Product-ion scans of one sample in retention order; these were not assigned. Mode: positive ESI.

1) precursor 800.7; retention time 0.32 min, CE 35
728.0=100.0

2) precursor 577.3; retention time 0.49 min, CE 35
235.4=100.0

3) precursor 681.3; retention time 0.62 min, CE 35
451.5=53.0 467.7=9.2 569.4=22.9 585.6=22.6 608.9=11.8 660.1=100.0

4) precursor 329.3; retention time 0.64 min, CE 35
172.2=51.1 218.1=43.2 247.9=54.1 255.1=62.1 255.9=64.8 283.5=61.7 284.5=70.8 285.6=59.1 287.1=52.4 293.4=53.1
298.0=67.2 300.4=87.0 308.7=52.9 309.7=45.7 311.2=95.4 312.4=100.0 313.2=71.2 319.4=68.8

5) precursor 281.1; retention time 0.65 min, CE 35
239.0=2.0 249.1=10.9 263.1=3.9 265.1=100.0 266.2=11.6

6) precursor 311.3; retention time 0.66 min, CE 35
99.1=100.0 125.4=24.9 127.1=96.2 143.2=20.1 157.1=32.3 161.1=21.3 167.1=30.5 182.7=16.9 185.2=58.5 199.3=34.2
217.1=25.7 241.2=16.6 255.3=16.2 266.7=17.5 273.2=18.5 278.7=15.3 282.4=16.3 293.3=27.8

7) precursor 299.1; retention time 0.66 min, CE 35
170.2=14.3 172.4=51.9 182.0=29.7 183.0=15.4 199.0=37.6 203.0=13.1 214.2=27.8 215.3=14.0 227.2=52.9 267.1=31.0
269.0=13.5 271.1=95.9 273.1=14.3 278.0=54.5 281.2=92.5 285.4=29.4 286.2=71.3 290.7=100.0

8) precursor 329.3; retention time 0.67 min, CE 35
202.1=31.5 219.0=25.1 222.9=33.9 241.4=22.7 254.3=40.9 258.6=25.3 261.5=27.0 277.0=31.6 287.2=37.8 289.2=23.4
294.6=73.9 297.3=34.8 299.7=31.1 302.0=30.1 303.0=36.7 312.3=100.0 313.0=24.7 321.0=66.1

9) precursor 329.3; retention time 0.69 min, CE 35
245.0=100.0 329.3=58.3

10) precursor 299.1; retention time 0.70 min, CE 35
187.4=26.4 199.0=47.3 229.2=47.1 253.0=46.4 255.0=62.3 258.0=28.3 262.9=63.4 264.5=80.1 269.3=33.4 271.4=85.4
274.0=52.2 276.9=77.4 280.9=91.4 281.5=100.0 283.0=66.5 285.4=56.1 289.6=53.2 299.1=33.1

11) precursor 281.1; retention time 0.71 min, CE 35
210.3=3.1 236.9=2.8 249.1=6.2 265.1=100.0 266.1=6.2

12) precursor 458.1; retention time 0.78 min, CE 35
430.2=100.0

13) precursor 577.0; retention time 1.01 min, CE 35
519.1=100.0

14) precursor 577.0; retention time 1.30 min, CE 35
489.1=100.0

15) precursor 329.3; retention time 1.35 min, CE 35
311.5=100.0

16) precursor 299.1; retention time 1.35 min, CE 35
146.1=24.8 283.2=95.1 285.2=100.0

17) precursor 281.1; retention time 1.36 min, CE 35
249.2=5.1 265.1=100.0 266.2=5.4

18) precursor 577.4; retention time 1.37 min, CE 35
247.2=100.0

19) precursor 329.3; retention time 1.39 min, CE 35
102.1=12.2 236.3=31.1 311.3=100.0

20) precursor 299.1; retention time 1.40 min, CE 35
109.3=22.4 202.7=61.0 283.0=100.0

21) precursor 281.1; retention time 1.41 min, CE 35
249.0=4.4 265.1=100.0 266.1=8.3 267.1=4.3

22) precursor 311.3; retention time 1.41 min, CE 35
97.1=29.7 99.0=76.7 101.0=39.4 111.1=34.2 127.2=78.0 128.9=46.1 137.3=44.4 144.8=38.4 155.4=16.9 171.2=27.3
183.2=26.4 185.1=25.8 213.1=15.9 217.1=70.8 231.0=100.0 249.2=46.0 283.4=18.5 301.1=17.8

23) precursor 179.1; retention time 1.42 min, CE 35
79.0=67.1 107.0=100.0 133.1=20.2 136.9=17.0 150.9=34.5 161.2=51.1

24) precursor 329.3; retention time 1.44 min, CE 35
121.3=34.0 300.2=66.5 311.3=100.0

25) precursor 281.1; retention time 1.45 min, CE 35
265.1=100.0 266.4=4.4

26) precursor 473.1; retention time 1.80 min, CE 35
268.9=100.0

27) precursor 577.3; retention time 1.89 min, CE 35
259.3=100.0

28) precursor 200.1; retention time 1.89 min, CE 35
117.6=100.0

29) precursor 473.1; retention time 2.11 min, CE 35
354.7=100.0

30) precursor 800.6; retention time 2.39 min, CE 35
711.8=100.0

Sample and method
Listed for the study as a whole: Medicago truncatula, blank sample
MS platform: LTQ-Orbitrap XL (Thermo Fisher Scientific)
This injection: tissue: shoot; cultivar: Jemalong A17; organism: Medicago truncatula; treatment: 15N-labeled
Project: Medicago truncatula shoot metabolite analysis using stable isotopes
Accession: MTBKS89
